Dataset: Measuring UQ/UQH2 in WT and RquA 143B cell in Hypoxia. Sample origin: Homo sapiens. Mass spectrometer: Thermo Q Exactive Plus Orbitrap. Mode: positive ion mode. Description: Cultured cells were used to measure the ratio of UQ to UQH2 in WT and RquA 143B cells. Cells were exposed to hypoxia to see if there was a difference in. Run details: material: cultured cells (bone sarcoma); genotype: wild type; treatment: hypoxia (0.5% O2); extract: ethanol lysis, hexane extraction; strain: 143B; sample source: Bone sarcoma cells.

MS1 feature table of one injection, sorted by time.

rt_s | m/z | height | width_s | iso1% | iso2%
123 | 746.326 | 8.9e4 | 5 | - | -
123 | 826.635 | 4.7e4 | 5 | - | -
123 | 805.550 | 4.0e4 | 3 | - | -
123 | 854.561 | 4.0e4 | 2 | - | -
123 | 760.876 | 1.1e5 | 3 | - | -
123 | 665.537 | 8.4e4 | 12 | - | -
123 | 804.560 | 5.7e4 | 8 | - | -
124 | 817.713 | 1.6e5 | 7 | - | -
124 | 750.552 | 9.8e4 | 5 | - | -
124 | 827.703 | 8.5e4 | 110 | - | -
124 | 633.637 | 4.3e4 | 4 | - | -
124 | 876.556 | 4.0e4 | 5 | - | -
124 | 629.544 | 8.0e4 | 10 | - | -
124 | 765.588 | 6.5e4 | 1 | - | -
124 | 835.609 | 7.8e4 | 5 | - | -
124 | 694.570 | 7.1e4 | 11 | - | -
124 | 761.875 | 4.7e4 | 6 | - | -
124 | 791.554 | 9.4e4 | 2 | - | -
124 | 846.515 | 5.5e4 | 3 | - | -
125 | 862.653 | 7.0e4 | 10 | - | -
125 | 802.671 | 6.6e4 | 7 | - | -
125 | 906.601 | 4.0e4 | 5 | - | -
125 | 663.571 | 1.3e5 | 2 | - | -
125 | 665.537 | 8.6e4 | 10 | - | -
125 | 681.582 | 7.4e4 | 2 | 45 | -
125 | 679.509 | 5.6e4 | 10 | - | -
125 | 676.627 | 5.6e4 | 2 | - | -
125 | 848.673 | 8.3e4 | 12 | - | -
125 | 658.628 | 6.9e4 | 1 | - | -
125 | 861.505 | 3.7e4 | 6 | - | -
125 | 746.386 | 6.7e4 | 2 | - | -
125 | 786.300 | 4.5e4 | 2 | - | -
125 | 860.627 | 3.8e4 | 2 | - | -
126 | 647.458 | 1.1e5 | 1 | - | -
126 | 657.558 | 1.3e5 | 3 | - | -
126 | 738.557 | 4.4e4 | 3 | - | -
126 | 741.541 | 5.9e4 | 7 | - | -
126 | 842.724 | 4.9e4 | 1 | - | -
126 | 786.482 | 5.5e4 | 2 | - | -
126 | 804.550 | 4.9e4 | 1 | - | -
127 | 765.575 | 7.7e4 | 1 | - | -
127 | 653.552 | 7.6e4 | 41 | - | -
127 | 829.565 | 4.7e4 | 1 | - | -
127 | 746.326 | 8.8e4 | 4 | - | -
127 | 846.528 | 4.2e4 | 5 | - | -
127 | 724.512 | 5.8e4 | 3 | - | -
127 | 788.053 | 4.1e4 | 9 | - | -
127 | 801.620 | 1.7e5 | 1 | - | -
127 | 835.611 | 7.5e4 | 2 | - | -
127 | 600.607 | 5.6e4 | 5 | 44 | -
127 | 633.635 | 4.7e4 | 2 | - | -
127 | 791.553 | 7.0e4 | 2 | - | -
127 | 751.549 | 6.0e4 | 3 | - | -
128 | 819.608 | 6.8e4 | 9 | - | -
128 | 786.482 | 5.7e4 | 1 | - | -
128 | 846.509 | 4.9e4 | 1 | - | -
128 | 761.216 | 4.3e4 | 19 | - | -
128 | 801.633 | 1.6e5 | 1 | - | -
128 | 629.549 | 8.4e4 | 1 | - | -
128 | 746.387 | 7.0e4 | 1 | - | -
128 | 750.552 | 8.1e4 | 2 | - | -
128 | 802.679 | 6.3e4 | 1 | - | -
128 | 728.546 | 6.3e4 | 3 | - | -
128 | 856.575 | 3.9e4 | 3 | - | -
129 | 661.528 | 4.0e4 | 8 | - | -
129 | 601.520 | 1.8e5 | 1 | - | -
129 | 604.617 | 1.7e5 | 1 | - | -
129 | 685.437 | 1.0e5 | 0 | - | -
129 | 886.520 | 4.1e4 | 3 | - | -
129 | 746.325 | 7.5e4 | 1 | - | -
129 | 705.538 | 7.3e4 | 1 | - | -
129 | 842.715 | 4.8e4 | 3 | - | -
129 | 724.513 | 6.3e4 | 3 | - | -
130 | 664.446 | 1.1e5 | 1 | - | -
130 | 765.596 | 7.9e4 | 1 | - | -
130 | 906.600 | 4.7e4 | 4 | - | -
130 | 845.518 | 4.0e4 | 1 | - | -
130 | 761.875 | 6.9e4 | 9 | - | -
130 | 802.668 | 6.9e4 | 2 | - | -
130 | 887.557 | 5.5e4 | 23 | - | -
130 | 747.888 | 4.9e4 | 2 | - | -
130 | 805.552 | 3.8e4 | 2 | - | -
130 | 705.582 | 1.0e5 | 32 | - | -
130 | 904.592 | 6.6e4 | 21 | - | -
130 | 662.522 | 3.9e4 | 8 | - | -
130 | 751.551 | 6.6e4 | 5 | - | -
131 | 665.544 | 6.3e4 | 1 | - | -
131 | 860.489 | 7.3e4 | 6 | - | -
131 | 791.554 | 7.7e4 | 4 | - | -
131 | 765.578 | 7.2e4 | 2 | - | -
131 | 846.526 | 4.6e4 | 12 | - | -
131 | 861.514 | 4.1e4 | 2 | - | -
131 | 801.620 | 1.8e5 | 1 | - | -
131 | 760.807 | 1.1e5 | 2 | 50 | -
131 | 835.610 | 7.9e4 | 2 | - | -
131 | 889.564 | 4.2e4 | 4 | - | -
131 | 905.578 | 3.9e4 | 1 | - | -
131 | 781.053 | 3.8e4 | 10 | - | -
132 | 802.664 | 5.6e4 | 1 | - | -
132 | 760.054 | 3.9e4 | 5 | - | -
132 | 760.875 | 1.3e5 | 10 | - | -
132 | 750.527 | 8.9e4 | 3 | - | -
132 | 746.882 | 8.7e4 | 2 | - | -
132 | 830.567 | 7.4e4 | 33 | - | -
132 | 862.628 | 4.8e4 | 2 | - | -
132 | 664.529 | 1.3e5 | 3 | - | -
132 | 720.854 | 4.8e4 | 6 | - | -
132 | 750.552 | 7.6e4 | 2 | - | -
132 | 804.545 | 6.4e4 | 1 | - | -
132 | 773.068 | 5.5e4 | 7 | - | -
132 | 694.560 | 5.8e4 | 1 | - | -
132 | 854.559 | 4.2e4 | 2 | - | -
132 | 628.533 | 7.1e4 | 7 | - | -
132 | 876.554 | 5.1e4 | 7 | - | -
133 | 849.657 | 4.8e4 | 23 | - | -
133 | 717.559 | 1.3e5 | 15 | - | -
133 | 886.522 | 4.1e4 | 2 | - | -
133 | 760.361 | 1.6e5 | 5 | - | -
133 | 835.610 | 6.8e4 | 1 | - | -
133 | 904.593 | 6.1e4 | 5 | - | -
133 | 802.677 | 6.1e4 | 1 | - | -
133 | 801.635 | 1.7e5 | 1 | - | -
133 | 724.514 | 6.3e4 | 10 | - | -
133 | 860.513 | 4.8e4 | 2 | - | -
133 | 786.299 | 4.7e4 | 1 | - | -
133 | 865.654 | 5.6e4 | 1 | - | -
133 | 804.559 | 5.6e4 | 3 | - | -
133 | 746.387 | 7.0e4 | 1 | - | -
133 | 835.618 | 6.3e4 | 2 | - | -
134 | 674.460 | 1.7e5 | 4 | - | -
134 | 802.665 | 6.3e4 | 3 | - | -
134 | 905.595 | 3.8e4 | 3 | - | -
134 | 844.522 | 5.8e4 | 2 | - | -
134 | 861.509 | 3.9e4 | 2 | - | -
134 | 630.621 | 7.2e4 | 2 | - | -
134 | 675.462 | 7.3e4 | 4 | - | -
134 | 741.541 | 4.5e4 | 2 | - | -
134 | 761.480 | 9.8e4 | 1 | - | -
135 | 680.485 | 1.2e5 | 2 | 57 | -
135 | 765.575 | 6.7e4 | 1 | - | -
135 | 750.536 | 5.2e4 | 1 | - | -
135 | 829.563 | 4.0e4 | 1 | - | -
135 | 761.484 | 1.1e5 | 2 | - | -
135 | 791.622 | 7.4e4 | 3 | - | -
135 | 786.482 | 5.4e4 | 3 | - | -
135 | 791.573 | 7.3e4 | 2 | - | -
135 | 720.327 | 3.9e4 | 5 | - | -
135 | 741.549 | 5.1e4 | 3 | - | -
136 | 750.528 | 6.8e4 | 1 | - | -
136 | 765.594 | 5.9e4 | 2 | - | -
136 | 694.573 | 4.3e4 | 1 | - | -
136 | 906.600 | 4.1e4 | 8 | - | -
136 | 746.387 | 6.9e4 | 4 | - | -
136 | 844.534 | 5.5e4 | 4 | - | -
137 | 746.327 | 7.3e4 | 4 | - | -
137 | 786.369 | 5.1e4 | 2 | - | -
137 | 665.533 | 6.4e4 | 22 | - | -
137 | 761.476 | 9.3e4 | 2 | - | -
138 | 801.627 | 1.4e5 | 1 | - | -
138 | 791.573 | 6.1e4 | 1 | - | -
138 | 854.576 | 4.2e4 | 1 | - | -
138 | 761.875 | 5.1e4 | 1 | - | -
138 | 791.621 | 7.6e4 | 1 | - | -
138 | 802.664 | 5.6e4 | 3 | - | -
138 | 747.330 | 3.8e4 | 8 | - | -
139 | 786.300 | 4.5e4 | 5 | - | -
139 | 828.698 | 4.1e4 | 6 | - | -
139 | 664.533 | 1.1e5 | 5 | - | -
139 | 786.483 | 5.6e4 | 5 | - | -
139 | 842.715 | 5.0e4 | 9 | - | -
139 | 765.585 | 7.0e4 | 3 | - | -
139 | 761.877 | 4.8e4 | 1 | - | -
140 | 844.535 | 5.6e4 | 1 | - | -
140 | 781.053 | 3.8e4 | 5 | - | -
140 | 760.361 | 1.7e5 | 5 | - | -
140 | 746.388 | 7.9e4 | 5 | 46 | -
140 | 746.326 | 7.2e4 | 6 | - | -
140 | 860.489 | 4.8e4 | 1 | - | -
140 | 664.542 | 1.3e5 | 24 | - | -
140 | 854.565 | 4.0e4 | 3 | - | -
141 | 628.536 | 5.2e4 | 1 | - | -
141 | 731.550 | 1.5e5 | 6 | - | -
141 | 791.620 | 7.9e4 | 3 | - | -
142 | 801.636 | 1.4e5 | 4 | - | -
142 | 746.885 | 6.5e4 | 2 | - | -
142 | 844.542 | 4.7e4 | 1 | - | -
142 | 750.544 | 5.7e4 | 1 | - | -
142 | 804.555 | 6.2e4 | 7 | - | -
142 | 751.554 | 5.4e4 | 18 | - | -
142 | 846.520 | 4.1e4 | 5 | - | -
143 | 613.618 | 1.2e5 | 3 | - | -
143 | 750.552 | 7.1e4 | 9 | - | -
143 | 694.562 | 4.9e4 | 1 | - | -
143 | 844.527 | 4.8e4 | 2 | - | -
143 | 611.532 | 3.8e4 | 1 | - | -
143 | 747.886 | 3.9e4 | 2 | - | -
143 | 760.361 | 1.5e5 | 1 | - | -
143 | 860.512 | 4.4e4 | 4 | - | -
144 | 720.854 | 3.8e4 | 3 | - | -
144 | 826.648 | 5.0e4 | 1 | - | -
